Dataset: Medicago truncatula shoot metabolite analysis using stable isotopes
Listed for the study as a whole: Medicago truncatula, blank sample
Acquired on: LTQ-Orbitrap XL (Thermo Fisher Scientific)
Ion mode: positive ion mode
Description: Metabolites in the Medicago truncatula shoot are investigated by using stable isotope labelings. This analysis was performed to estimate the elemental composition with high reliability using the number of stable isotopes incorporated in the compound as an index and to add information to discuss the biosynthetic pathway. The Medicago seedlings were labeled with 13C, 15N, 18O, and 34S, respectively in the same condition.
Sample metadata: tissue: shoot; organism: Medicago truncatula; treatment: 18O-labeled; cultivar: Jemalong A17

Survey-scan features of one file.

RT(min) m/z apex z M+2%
43.13 524.288 1.1e5 - -
43.26 576.508 1.4e5 - -
43.30 551.504 1.8e5 - -
43.40 499.327 1.1e5 1 -
43.43 293.211 3.8e5 1 -
43.46 782.571 1.1e5 - -
43.56 857.516 1.4e5 1 -
43.56 561.380 1.2e5 2 -
43.66 541.845 1.2e5 2 -
43.69 539.367 2.7e5 2 -
43.81 517.354 4.9e5 2 -
43.81 519.832 2.2e5 2 -
43.90 852.561 2.2e5 1 -
43.90 280.264 1.1e5 1 -
43.94 497.819 3.5e5 2 -
43.94 972.648 1.6e5 1 19
43.94 486.828 1.1e5 2 -
44.01 200.201 2.5e5 1 -
44.04 480.309 2.1e5 1 -
44.04 749.534 2.0e5 - -
44.04 766.561 1.3e5 - -
44.07 475.806 6.0e5 2 -
44.07 928.622 5.9e5 1 14
44.07 575.504 3.5e5 - -
44.07 836.538 3.0e5 - -
44.07 464.815 1.7e5 2 -
44.07 456.301 1.1e5 2 -
44.19 468.442 3.7e5 1 -
44.19 442.801 1.1e5 2 -
44.22 453.792 4.6e5 1 -
44.22 889.551 2.5e5 1 14
44.22 451.315 2.4e5 2 -
44.22 542.323 1.2e5 1 -
44.22 456.270 1.2e5 2 -
44.22 434.288 1.0e5 2 -
44.37 845.525 6.1e5 1 12
44.37 823.543 1.8e5 1 11
44.49 779.516 3.4e5 1 10
44.54 660.425 6.1e5 1 12
44.57 723.518 1.1e5 - -
44.65 735.490 4.5e5 1 10
44.65 393.268 1.5e5 1 -
44.76 578.523 1.3e5 - -
44.79 691.464 4.7e5 1 7
44.87 975.558 1.1e5 1 39
44.92 845.504 4.6e5 1 20
44.95 647.438 3.7e5 1 9
44.95 787.500 2.1e5 1 -
44.98 840.548 2.1e5 1 23
45.04 528.412 1.2e5 1 -
45.04 758.530 1.1e5 - -
45.07 488.272 2.7e5 2 -
45.09 625.393 4.6e5 1 6
45.09 603.411 2.1e5 1 -
45.12 568.458 2.7e5 1 6
45.12 480.309 1.2e5 1 -
45.19 484.385 1.2e5 1 -
45.25 581.367 2.8e5 1 -
45.25 559.385 1.3e5 1 -
45.28 295.227 2.8e5 1 -
45.28 712.501 1.3e5 - -
45.31 235.170 1.6e5 1 -
45.34 440.359 1.1e5 1 -
45.40 673.481 2.9e5 1 -
45.40 537.341 2.5e5 1 -
45.40 296.259 1.1e5 1 -
45.40 515.359 1.1e5 1 -
45.46 697.481 3.8e5 - -
45.46 780.553 1.6e5 - -
45.52 817.514 2.9e5 1 14
45.52 839.496 1.2e5 1 14
45.55 488.359 5.4e5 1 -
45.55 577.520 2.9e5 - -
45.55 493.314 2.5e5 1 -
45.55 698.485 1.7e5 - -
45.58 834.541 2.6e5 - -
45.67 444.333 3.2e5 1 -
45.67 449.288 2.1e5 1 -
45.76 400.306 2.1e5 1 -
45.76 405.262 1.5e5 1 -
45.85 356.280 1.1e5 1 -
45.85 498.401 1.1e5 1 -
46.00 329.237 1.4e5 1 -
46.03 838.532 4.2e5 1 19
46.06 803.495 2.0e5 1 19
46.12 106.069 2.6e5 - -
46.19 488.774 2.6e5 1 -
46.34 958.627 2.1e5 - -
46.37 488.272 4.6e5 1 -
46.40 106.069 3.3e5 - -
46.40 106.619 1.6e5 - -
46.40 956.563 1.1e5 2 -
46.47 760.589 4.2e5 - -
46.47 655.514 1.4e5 1 -
46.56 758.530 5.3e5 1 12
46.56 616.492 3.0e5 1 -
46.56 761.591 2.4e5 - -
46.56 336.262 1.9e5 - -
46.59 654.510 3.2e5 - -
46.59 106.180 1.9e5 - -
46.62 838.532 1.2e5 1 20
46.65 842.564 1.8e5 1 21
46.69 847.519 1.5e5 - -
46.75 762.493 4.4e5 - -
46.75 688.526 1.4e5 1 -
46.78 843.488 2.0e5 1 18
47.00 841.472 1.2e5 1 -
47.06 776.635 2.1e5 - -
47.12 313.274 1.1e5 - -
47.15 769.612 2.5e5 - -
47.18 279.159 1.9e5 1 -
47.18 573.489 1.2e5 - -
47.21 772.622 4.7e5 - -
47.21 773.625 4.5e5 - -
47.21 771.618 3.8e5 - -
47.21 770.615 3.2e5 - -
47.21 766.602 1.1e5 - -
47.24 592.502 4.0e5 - -
47.30 774.629 4.2e5 1 -
47.30 768.609 1.9e5 - -
47.36 767.605 1.3e5 - -
47.39 754.555 1.0e5 - -
47.49 753.552 2.3e5 - -
47.49 845.503 1.5e5 1 19
47.49 840.548 1.3e5 1 19
47.49 297.243 1.1e5 1 -
47.49 841.472 1.1e5 - -
47.55 829.508 5.0e5 1 19
47.55 609.452 2.8e5 1 9
47.55 824.553 1.5e5 1 19
47.68 751.295 1.5e5 1 -
47.78 841.472 3.2e5 1 18
47.81 836.517 1.1e5 1 24
47.84 716.514 2.8e5 - -
47.84 986.606 1.0e5 1 28
47.90 720.552 2.0e5 1 95
47.90 618.518 1.4e5 - -
48.02 631.273 1.4e5 1 -
48.02 626.318 1.1e5 1 -
48.05 599.504 1.5e5 - -
48.08 796.595 4.5e5 1 -
48.08 691.404 3.9e5 1 14
48.08 686.448 3.4e5 1 18
48.08 617.515 3.4e5 - -
48.08 633.401 1.3e5 1 -
48.08 736.490 1.2e5 - -
48.08 651.411 1.1e5 1 18
48.11 101.071 1.1e5 - -
48.23 226.159 5.7e5 1 -
48.26 660.424 5.6e5 1 10
48.26 559.518 1.1e5 1 -
48.29 801.550 3.5e5 1 -
48.33 284.295 5.2e5 1 -
48.33 651.242 1.8e5 1 -
48.33 646.287 1.7e5 1 -
48.33 697.453 1.5e5 1 -
48.33 719.435 1.2e5 1 -
48.42 391.285 4.2e5 1 -
48.42 784.477 3.9e5 1 89
48.42 843.488 2.3e5 1 22
48.42 838.532 1.7e5 1 17
48.54 607.437 1.5e5 1 12
48.58 625.447 3.2e5 1 11
48.58 654.435 1.3e5 - -
48.67 852.561 1.2e5 - -
48.80 845.504 1.6e5 1 16
48.93 327.272 3.2e5 - -
48.93 537.536 1.8e5 - -
48.93 533.359 1.3e5 - -
48.93 505.328 1.2e5 - -
49.03 504.325 3.8e5 - -
49.03 532.356 3.5e5 - -
49.03 686.521 3.1e5 1 -
49.03 487.298 2.4e5 1 -
49.03 710.508 1.8e5 - -
49.06 587.362 1.4e5 - -
49.20 413.283 4.0e5 1 -
49.20 534.286 3.1e5 1 -
49.20 411.279 2.2e5 1 -
49.20 511.210 2.1e5 1 -
49.23 506.255 5.9e5 1 5
49.23 489.228 5.0e5 1 5
49.30 228.233 1.4e5 1 -
49.33 859.519 2.0e5 1 20
49.33 854.564 1.2e5 1 22
49.40 717.420 2.3e5 1 15
49.40 712.464 1.6e5 1 -
49.50 803.496 2.5e5 1 20
49.50 623.432 1.7e5 1 12
49.53 124.087 2.7e5 - -
49.59 337.144 1.1e5 - -
49.63 834.541 3.3e5 1 -
49.63 651.242 2.4e5 1 8
49.63 646.287 2.3e5 1 -
49.63 839.496 1.7e5 1 15
49.63 463.131 1.2e5 1 -
49.70 702.215 3.4e5 1 32
49.81 773.599 1.2e5 - -
49.88 843.488 1.3e5 1 16
49.92 861.535 1.1e5 1 23
50.10 772.595 2.6e5 - -
50.14 777.550 2.1e5 1 -
50.17 462.442 6.0e5 1 5
50.17 986.606 1.6e5 1 26
50.24 763.461 1.9e5 1 18
50.24 758.506 1.5e5 1 20
50.31 763.519 1.5e5 1 -
50.34 733.479 1.3e5 1 -
50.38 680.481 4.6e5 1 10
50.38 728.524 3.1e5 - -
50.38 663.455 2.9e5 1 -
50.38 829.509 2.6e5 1 26
50.38 941.554 1.9e5 1 24
50.38 824.553 1.8e5 1 23
50.38 859.519 1.4e5 1 16
50.41 708.513 2.3e5 - -
50.41 798.610 1.6e5 - -
50.41 985.384 1.4e5 1 20
50.44 766.561 1.4e5 - -
50.50 975.567 2.7e5 1 38
50.50 970.612 2.4e5 1 41
50.50 773.521 1.3e5 1 -
50.50 611.468 1.1e5 1 -
50.62 803.566 1.2e5 - -
50.72 690.508 1.7e5 - -
50.72 726.480 1.6e5 1 17
50.75 731.435 2.0e5 1 18
50.75 336.327 1.6e5 1 -
50.75 685.437 1.6e5 - -
50.89 743.435 6.3e5 1 19
50.89 738.480 4.2e5 1 17
50.89 721.453 1.7e5 1 28
50.95 729.527 1.3e5 - -
51.25 353.121 1.3e5 - -
51.28 427.246 2.6e5 1 -
51.28 422.291 1.6e5 1 -
51.28 405.264 1.3e5 1 -
51.31 450.322 1.2e5 1 -
51.35 778.548 4.8e5 1 -
51.35 263.237 4.1e5 1 -
51.35 783.503 3.1e5 1 26
51.35 756.549 2.2e5 - -
51.35 599.468 1.7e5 1 10
51.35 245.227 1.6e5 1 -
51.35 681.435 1.3e5 1 -
51.35 366.374 1.0e5 1 -
51.42 375.269 3.3e5 1 -
51.45 732.563 3.1e5 1 -
51.45 973.551 2.3e5 1 36
51.49 968.596 1.9e5 1 35
51.49 985.384 1.2e5 1 19
51.74 395.284 3.8e5 1 -
51.78 336.327 3.1e5 1 -
51.78 930.616 1.3e5 1 26
51.82 865.363 1.3e5 1 -
51.85 789.515 1.8e5 1 -
51.96 280.264 3.4e5 1 -
51.99 885.332 2.0e5 1 16
51.99 880.377 1.6e5 1 -
52.06 619.531 5.6e5 1 10
52.06 427.246 2.2e5 1 -
52.06 684.204 1.5e5 - -
52.06 781.584 1.2e5 1 17
52.24 924.272 1.1e5 - -
52.27 690.541 2.1e5 1 15
52.27 967.625 1.9e5 - -
52.38 956.632 1.1e5 1 34
52.49 827.493 5.3e5 1 19
52.49 822.538 3.5e5 1 25
52.49 401.285 1.5e5 1 -
52.57 554.177 6.0e5 1 20
52.57 371.102 2.6e5 1 19
52.76 756.550 4.4e5 1 69
52.76 754.545 1.1e5 1 -
52.76 572.515 1.1e5 1 62
52.80 732.563 5.4e5 1 -
52.88 610.185 2.4e5 - -
53.00 880.377 1.0e5 1 -
53.04 615.499 3.0e5 1 10
53.11 827.493 4.3e5 1 19
53.15 822.538 1.5e5 1 -
53.19 605.423 4.0e5 1 -
53.19 623.434 1.4e5 1 -
53.19 621.428 1.1e5 1 -
53.22 603.419 3.5e5 1 -
53.22 643.412 1.4e5 1 109
53.22 601.415 1.2e5 1 -
53.46 829.508 3.6e5 1 19
53.46 824.553 3.1e5 1 20
53.46 665.440 1.9e5 1 -
53.61 788.611 1.3e5 1 10
53.65 605.423 4.7e5 - -
53.68 607.427 3.8e5 - -
53.75 827.493 2.5e5 1 18
53.91 813.492 1.7e5 1 -
53.91 335.259 1.5e5 - -
53.91 757.526 1.1e5 1 -
53.94 775.537 2.1e5 - -
53.94 606.427 1.5e5 - -
53.94 608.432 1.4e5 - -
53.94 595.473 1.0e5 1 10
54.11 821.598 3.8e5 1 13
54.20 773.521 1.1e5 1 -
54.23 663.424 1.1e5 1 -
54.27 813.514 1.9e5 1 22
54.27 808.558 1.8e5 1 19
54.27 800.527 1.5e5 1 -
54.57 256.264 4.3e5 1 -
54.67 982.648 1.4e5 1 30
54.71 987.603 1.3e5 1 34
54.91 789.516 2.8e5 1 17
54.91 282.273 1.1e5 - -
55.00 265.253 1.3e5 1 -
55.03 282.284 1.2e5 - -
55.03 282.287 1.2e5 - -
55.03 563.552 1.1e5 1 -
55.03 282.270 1.1e5 - -
55.19 595.281 4.0e5 1 9
55.19 593.277 1.2e5 1 -
55.23 645.471 2.5e5 1 12
55.23 371.102 1.1e5 1 -
55.42 803.565 6.8e5 1 12
55.42 798.610 6.1e5 1 13
55.53 850.252 2.5e5 1 44
55.61 785.519 1.3e5 1 31
55.61 780.564 1.2e5 1 29
55.77 776.233 4.8e5 1 36
55.77 587.424 1.1e5 1 -
55.81 784.595 2.5e5 1 12
55.81 282.280 2.4e5 1 -
55.85 789.550 2.8e5 1 12
56.01 728.524 1.8e5 - -
56.01 733.479 1.2e5 1 -
56.32 605.434 1.1e5 1 -
56.36 572.437 6.7e5 1 9
56.36 553.430 3.7e5 1 9
56.36 570.433 2.9e5 1 -
56.36 589.440 2.9e5 1 8
56.36 571.429 2.0e5 - -
56.36 569.425 1.9e5 - -
56.36 587.435 1.5e5 1 -
56.48 813.513 4.0e5 1 23
56.48 808.558 2.7e5 1 25
56.59 716.557 1.1e5 1 12
56.72 945.556 1.3e5 1 41
56.72 940.601 1.2e5 1 36
56.80 623.276 1.9e5 1 -
56.84 803.596 1.3e5 1 -
56.88 124.087 5.9e5 - -
56.88 247.167 5.1e5 - -
56.88 1118.675 3.7e5 - -
56.88 771.516 3.5e5 - -
56.88 144.982 3.4e5 - -
56.88 745.500 1.7e5 - -
56.88 165.114 1.6e5 - -
56.88 272.151 1.6e5 - -
56.91 571.304 4.3e5 - -
56.91 146.980 1.1e5 - -
